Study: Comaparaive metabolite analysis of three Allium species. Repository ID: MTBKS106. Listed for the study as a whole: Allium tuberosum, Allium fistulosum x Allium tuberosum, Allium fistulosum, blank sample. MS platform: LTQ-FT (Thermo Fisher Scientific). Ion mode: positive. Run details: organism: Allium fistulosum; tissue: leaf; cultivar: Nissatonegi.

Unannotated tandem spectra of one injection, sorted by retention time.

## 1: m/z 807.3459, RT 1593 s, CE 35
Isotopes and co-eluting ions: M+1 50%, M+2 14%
strong (>30%): 775.212
medium (5-30%): 613.228 645.175 684.183 652.263
weak (<5%): 522.228 757.294 490.281

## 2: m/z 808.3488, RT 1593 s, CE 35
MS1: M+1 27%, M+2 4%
strong (>30%): 775.177 776.216
medium (5-30%): 613.202 645.195 614.325 684.184
weak (<5%): 652.178 646.327 685.271 653.283 490.087 757.199 522.222 461.150

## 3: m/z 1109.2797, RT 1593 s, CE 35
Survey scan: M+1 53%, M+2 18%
strong (>30%): 1051.624 920.682
medium (5-30%): 778.116 688.246 1077.075 1067.394 1047.778 714.396 1076.268 1050.367 934.932 1090.441 733.402 719.185 947.187 725.351 1023.013 948.618 963.521
weak (<5%): 894.354

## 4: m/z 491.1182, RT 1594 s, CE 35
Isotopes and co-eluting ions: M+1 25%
strong (>30%): 287.055
weak (<5%): 365.179

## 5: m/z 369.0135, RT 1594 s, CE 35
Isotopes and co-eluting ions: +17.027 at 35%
strong (>30%): 154.986
medium (5-30%): 353.025 214.960 351.062 197.109 327.221
weak (<5%): 302.981 136.922 325.307 121.056 286.986 350.177 328.010 260.951 229.170 341.172 337.118

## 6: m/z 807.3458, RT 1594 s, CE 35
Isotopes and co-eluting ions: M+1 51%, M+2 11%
strong (>30%): 775.256
medium (5-30%): 613.282 645.232 684.185
weak (<5%): 652.190 522.127 490.221 757.338

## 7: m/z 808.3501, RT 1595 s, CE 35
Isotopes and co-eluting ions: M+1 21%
strong (>30%): 775.227 776.215
medium (5-30%): 613.217 645.147 614.269 684.189
weak (<5%): 652.216 646.126 685.170 653.273 757.198 490.180 522.165 595.209

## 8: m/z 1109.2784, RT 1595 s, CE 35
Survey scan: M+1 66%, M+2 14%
strong (>30%): 1051.775 998.998 1034.807
medium (5-30%): 1050.741 1091.393 610.347 1086.707 980.218 1094.996 985.106 1065.635
weak (<5%): 571.134 791.502

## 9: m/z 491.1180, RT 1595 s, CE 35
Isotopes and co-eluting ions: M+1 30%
strong (>30%): 287.060
weak (<5%): 365.121

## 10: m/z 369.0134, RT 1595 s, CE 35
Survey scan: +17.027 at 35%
strong (>30%): 154.999
medium (5-30%): 352.901 351.107 215.080
weak (<5%): 197.055 302.922 350.281 315.195 199.109 136.979 352.146 152.976 299.077 279.264 328.348 337.031 121.058 247.281 347.386 267.240

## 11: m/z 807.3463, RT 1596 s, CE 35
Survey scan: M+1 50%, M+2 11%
strong (>30%): 775.157 613.337
medium (5-30%): 645.190 684.254
weak (<5%): 652.220 612.638 757.158 522.163 490.289

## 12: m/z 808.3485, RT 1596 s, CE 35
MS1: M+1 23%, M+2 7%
strong (>30%): 775.176 776.197 613.140
medium (5-30%): 614.294 645.152 646.275 684.229
weak (<5%): 652.191 685.198 653.211 522.212 757.268 448.198 461.162 492.139 490.228 595.170 758.220

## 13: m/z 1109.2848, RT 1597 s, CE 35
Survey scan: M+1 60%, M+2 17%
strong (>30%): 1051.656 1051.051 1091.821 1023.660 824.078 767.575 896.567
medium (5-30%): 895.826 1062.833 849.574 1091.139 962.728 1077.063 976.640 847.358 1066.010 980.610 881.520
weak (<5%): 949.604

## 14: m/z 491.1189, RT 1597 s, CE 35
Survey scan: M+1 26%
strong (>30%): 287.069
weak (<5%): 365.202

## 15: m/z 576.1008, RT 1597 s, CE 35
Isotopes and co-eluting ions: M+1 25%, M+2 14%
strong (>30%): 557.887
medium (5-30%): 348.215
weak (<5%): 446.021 428.916 486.130

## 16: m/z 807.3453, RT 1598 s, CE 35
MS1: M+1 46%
strong (>30%): 775.231 613.218
medium (5-30%): 645.230 684.161
weak (<5%): 652.114 595.293 757.225 627.252 490.131 522.197 448.257

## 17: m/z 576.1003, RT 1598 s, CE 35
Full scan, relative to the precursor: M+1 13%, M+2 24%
strong (>30%): 557.949
medium (5-30%): 348.204
weak (<5%): 446.067 429.145 428.522 219.218 486.179 317.074

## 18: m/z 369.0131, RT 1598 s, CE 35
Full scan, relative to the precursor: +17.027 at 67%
strong (>30%): 154.985
medium (5-30%): 353.124 214.993 197.105
weak (<5%): 302.940 351.168 327.085 337.088 136.977 247.131 332.926 228.998 354.022

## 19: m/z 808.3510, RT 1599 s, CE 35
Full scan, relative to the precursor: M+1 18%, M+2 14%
strong (>30%): 776.225 775.196 614.321
medium (5-30%): 613.226 646.231 645.158 652.404 653.306
weak (<5%): 684.334 627.166 595.282 685.286 628.268 780.456 596.304 461.224 472.178 567.046 791.375 493.223 449.338 758.139

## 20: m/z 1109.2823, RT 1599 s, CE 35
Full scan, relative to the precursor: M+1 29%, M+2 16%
strong (>30%): 1051.558 1079.135 761.729 899.426 1090.529 1080.836 1050.615 999.631
medium (5-30%): 1053.605 353.173 1049.878 1091.736 1088.588 950.376 1086.064 953.514 882.409 1081.580 1024.808 980.448 872.545 780.838

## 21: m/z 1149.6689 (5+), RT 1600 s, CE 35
strong (>30%): 1126.800 1285.215 1327.170 1284.534 1516.103 1763.219 1762.323 1249.632
medium (5-30%): 1273.968 1333.523 1489.933 1359.976 1110.042 1110.769 1508.249 889.446 1129.056 1322.114 1020.761 1467.347 1516.881 1611.851

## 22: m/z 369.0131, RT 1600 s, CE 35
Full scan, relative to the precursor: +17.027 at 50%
strong (>30%): 154.985
medium (5-30%): 353.170 350.955 197.123 214.956 327.203
weak (<5%): 246.983 137.038 337.110 333.105 325.201 302.889 267.150 321.216 255.060 314.105 207.127 199.047 310.906

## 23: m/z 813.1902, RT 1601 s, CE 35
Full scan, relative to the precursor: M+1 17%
strong (>30%): 738.451 737.556 463.060 681.949 681.206 789.885 287.125
medium (5-30%): 795.182 724.183 666.701 680.550 667.533 736.863 803.336 790.708 723.273 803.971 739.513
weak (<5%): 728.799 308.147 438.091 793.779

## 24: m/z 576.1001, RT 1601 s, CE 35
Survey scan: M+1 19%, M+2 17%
strong (>30%): 557.944
medium (5-30%): 348.182
weak (<5%): 446.002 428.827 219.104 317.051

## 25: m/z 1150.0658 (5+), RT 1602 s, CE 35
strong (>30%): 1126.677 1284.764 1327.136
medium (5-30%): 1061.152 1333.503 1516.177 1379.704 1127.509 1234.541 1084.116 609.471 1467.595 1664.630 1279.012 1360.891 1326.027 1384.035 1334.364 1092.543 1763.659 1322.928 1227.935

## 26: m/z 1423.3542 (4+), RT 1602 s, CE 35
strong (>30%): 1727.061 1344.235
medium (5-30%): 1255.495 1080.377 1405.762

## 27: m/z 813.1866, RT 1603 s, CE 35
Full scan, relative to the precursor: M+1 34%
strong (>30%): 737.517 738.464 463.003 681.751 789.923 680.717 287.076
medium (5-30%): 795.237 667.647 803.601 724.463 666.566 739.400 729.466 723.528 438.042
weak (<5%): 728.714 659.391 722.797 668.416 351.056 637.130

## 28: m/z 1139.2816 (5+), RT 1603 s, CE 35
strong (>30%): 1081.707 1121.620
weak (<5%): 1111.635 1010.625 1053.450 1101.092 910.866 1109.016 1074.639 1235.329 1267.673 1110.208 903.441 1101.729 982.863 1589.852 879.660

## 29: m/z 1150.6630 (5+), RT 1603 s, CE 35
strong (>30%): 1127.154 1285.284 1327.621 1084.621
medium (5-30%): 1517.150 1279.759 1333.857 1665.757 1334.835 1473.366 1061.704 1250.008 1110.749 1379.074 1763.144 609.274 1516.192 1127.779 1467.836 1764.124 1664.685 1490.267

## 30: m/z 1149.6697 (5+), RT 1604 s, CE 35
strong (>30%): 1284.984 1126.867 1327.261 1516.517 1334.090
medium (5-30%): 1176.070 1467.619 1472.888 1084.503 1279.836 1378.938 1021.540 1333.339 1360.157 1227.787 1279.116 1015.882 1361.052 1489.676 1762.925 609.308 1326.617

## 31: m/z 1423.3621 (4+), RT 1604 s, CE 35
strong (>30%): 1267.139 1586.599 837.071 1351.760
medium (5-30%): 1255.529 540.093 978.014 1180.769 565.638 1223.053 646.486

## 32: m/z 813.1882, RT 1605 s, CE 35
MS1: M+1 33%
strong (>30%): 738.223 737.271 463.124 681.975 680.686
medium (5-30%): 789.793 287.175 681.345 795.024 803.682 739.040 667.092 724.599 723.815 796.064 723.120
weak (<5%): 790.439 668.075 729.012 438.023 684.129 351.067

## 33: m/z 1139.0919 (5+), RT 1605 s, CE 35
strong (>30%): 1081.635 1121.708
weak (<5%): 1053.693 1111.793 914.618 1086.907 1102.322 1093.586 1010.654 1067.593 1212.024 1025.666 819.015 605.230 868.351

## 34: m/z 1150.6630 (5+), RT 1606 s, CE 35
strong (>30%): 1285.166 1126.980 1327.323 1084.610
medium (5-30%): 1516.561 1334.286 1110.651 1279.859 1236.118 1175.775 1061.471 1384.772 1333.521 1279.010 917.921 1473.496 1468.280 609.415 1665.035 1540.577 1280.606 1490.137

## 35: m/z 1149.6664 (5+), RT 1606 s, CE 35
strong (>30%): 1126.746 1284.815 1333.899 1327.122 1638.006 1384.406 1516.054 1360.780 1110.391 1235.355 1665.164
medium (5-30%): 1262.971 1762.945 1489.596 1516.827 1544.075 1638.955 1236.032 824.616 1178.202 973.300 1664.535

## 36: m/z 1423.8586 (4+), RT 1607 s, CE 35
strong (>30%): 1489.822 423.060 1284.822 1667.004 1924.000 1047.216 1736.439 1395.055 1191.031
medium (5-30%): 1864.024

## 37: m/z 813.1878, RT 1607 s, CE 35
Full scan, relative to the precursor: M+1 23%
strong (>30%): 738.271 737.264 681.634
medium (5-30%): 680.823 790.033 463.154 795.006 724.271 287.130 667.026 668.081 723.230
weak (<5%): 803.990 682.613 803.357 729.332 729.973 673.212 725.073 788.888 439.047 438.034

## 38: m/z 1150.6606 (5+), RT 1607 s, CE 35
strong (>30%): 1285.177 1127.038 1327.433 1084.481
medium (5-30%): 1334.351 1516.671 1236.314 1333.526 1284.528 1279.991 1279.214 1021.135 1061.398 1227.935 1763.136 609.251 1360.920 1517.473 1110.287 1101.234 1175.675 1543.254

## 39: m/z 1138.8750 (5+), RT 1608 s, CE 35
strong (>30%): 1081.625 1121.607
medium (5-30%): 1010.640 1111.570
weak (<5%): 1053.655 879.474 964.794 1378.552 1087.846 1077.883 991.725 825.384 756.726 1516.234 1109.650 1058.315 783.632 885.360 667.596

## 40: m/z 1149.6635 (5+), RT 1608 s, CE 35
strong (>30%): 1284.951 1126.997 1084.536 1327.285
medium (5-30%): 1516.436 1334.172 1110.389 1763.697 1245.347 1279.975 1236.250 1378.841 1279.355 1472.706 1100.719 1276.346 1467.721 1027.455 1489.103 1360.847 917.669 1333.415

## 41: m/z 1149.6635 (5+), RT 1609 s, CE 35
strong (>30%): 1126.469 1084.024 1516.461 1378.506 973.613 1557.179 1360.854 1322.642
medium (5-30%): 1269.488 1472.378 1284.663 1452.832 1250.789 1056.364 897.346 1374.516 1665.216 1213.602 609.229 1579.842 1064.074 1506.749

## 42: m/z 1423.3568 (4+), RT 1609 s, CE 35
strong (>30%): 1955.602 1883.252 1191.970 1909.712
medium (5-30%): 1593.567 1290.641 918.608 946.306 1735.470

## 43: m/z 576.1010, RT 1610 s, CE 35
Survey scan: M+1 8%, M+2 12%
strong (>30%): 557.983
medium (5-30%): 348.114
weak (<5%): 446.084 429.003 487.099

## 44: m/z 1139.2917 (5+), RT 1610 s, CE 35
strong (>30%): 1081.620 1121.703
weak (<5%): 1082.778 1053.604 1111.867 1010.683 1050.649 1037.755 1122.887

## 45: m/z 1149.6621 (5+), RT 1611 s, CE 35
strong (>30%): 1126.712 1284.627 1516.597
medium (5-30%): 1109.603 1227.718 1333.063 1334.181 1313.088 1664.919 609.399 1354.293 1100.893 1762.112 1453.119 955.183 1018.023 1273.417 1326.328 714.990 899.954 1127.592 1466.536

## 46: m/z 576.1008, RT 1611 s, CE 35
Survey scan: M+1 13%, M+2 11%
strong (>30%): 557.904
medium (5-30%): 348.079
weak (<5%): 445.947 428.987 486.978 485.992

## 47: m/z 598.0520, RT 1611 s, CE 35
strong (>30%): 413.019 468.862
medium (5-30%): 314.955 219.177 522.881 348.065 444.023 283.942
weak (<5%): 339.124 445.044 551.922 379.973 251.191 337.995 275.066 580.111 250.097 365.987 274.023 202.159 349.004 249.095

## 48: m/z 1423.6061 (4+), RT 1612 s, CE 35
strong (>30%): 1180.897 1290.984 978.762 1292.084 1736.349 1377.732 1089.707 928.138 1077.960
medium (5-30%): 1091.867

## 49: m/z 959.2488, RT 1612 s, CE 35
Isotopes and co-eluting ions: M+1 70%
strong (>30%): 939.302 463.054 940.689 833.626 882.552
medium (5-30%): 837.959 838.676 869.072 379.034 769.716 796.924 815.694 479.112 877.330 492.334 607.259 672.844 942.414 537.673 732.024 718.142 805.272

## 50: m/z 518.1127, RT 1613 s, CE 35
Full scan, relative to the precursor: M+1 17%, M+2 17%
strong (>30%): 485.992
medium (5-30%): 446.079 356.971
weak (<5%): 316.975 219.202 388.928 283.090 348.196 412.000

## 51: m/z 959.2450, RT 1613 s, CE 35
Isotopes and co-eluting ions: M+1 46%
strong (>30%): 939.366
medium (5-30%): 837.514 463.176 936.279 609.449 905.573 860.492 940.401 882.495 881.853 944.267 651.085 287.233 931.279 945.222 825.214 913.492 796.605 778.362 524.269 847.900 451.250

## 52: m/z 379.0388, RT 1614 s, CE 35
strong (>30%): 310.994 310.010

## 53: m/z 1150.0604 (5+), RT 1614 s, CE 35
strong (>30%): 1327.214 1126.930 1284.848 1279.936 1020.922 1334.033 1516.164 1123.266
medium (5-30%): 1236.621 917.192 1060.925 1175.581 1108.989 1665.226 1333.047 1274.009 983.812 1101.416 1109.951 1114.750 1235.712 1473.311

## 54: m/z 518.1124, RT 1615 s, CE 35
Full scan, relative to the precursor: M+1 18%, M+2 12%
strong (>30%): 485.999
medium (5-30%): 446.062 356.947
weak (<5%): 316.963 388.978 283.089 219.094 348.080

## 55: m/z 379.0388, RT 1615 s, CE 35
strong (>30%): 310.988 309.968

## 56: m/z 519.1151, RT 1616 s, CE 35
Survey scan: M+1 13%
strong (>30%): 486.983 485.981
medium (5-30%): 447.024 446.024 356.997 357.995
weak (<5%): 317.008 388.854 411.982 389.913 317.969 283.073 219.188 349.092 284.023 281.117 220.066

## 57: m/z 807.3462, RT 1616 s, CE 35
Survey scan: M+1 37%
strong (>30%): 613.115 775.290 645.141 774.669
medium (5-30%): 789.302 684.150 492.250 757.029 526.487 761.204 718.051 790.476 791.413 595.247 761.876 657.219 736.531 732.004 752.930
weak (<5%): 654.172 597.219 430.054

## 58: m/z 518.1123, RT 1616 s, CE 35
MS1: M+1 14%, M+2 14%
strong (>30%): 486.020
medium (5-30%): 446.075 356.976
weak (<5%): 316.969 219.171 388.887 348.178 283.019 411.946

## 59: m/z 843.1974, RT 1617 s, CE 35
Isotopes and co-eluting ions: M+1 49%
strong (>30%): 463.141 287.075
medium (5-30%): 667.135
weak (<5%): 381.119 825.338 822.763 696.225 613.088 748.787 824.165 743.977 799.514 805.367 771.780 473.234 364.860 661.145 797.936 825.939 585.431

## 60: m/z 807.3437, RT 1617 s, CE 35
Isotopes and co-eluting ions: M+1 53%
strong (>30%): 775.359 645.132 789.044 613.071
medium (5-30%): 731.226 792.746 771.388 492.061 652.360 432.302 666.723 780.326 742.088 523.212 757.065 671.699 372.358 568.917 707.466 449.199 460.374 553.729
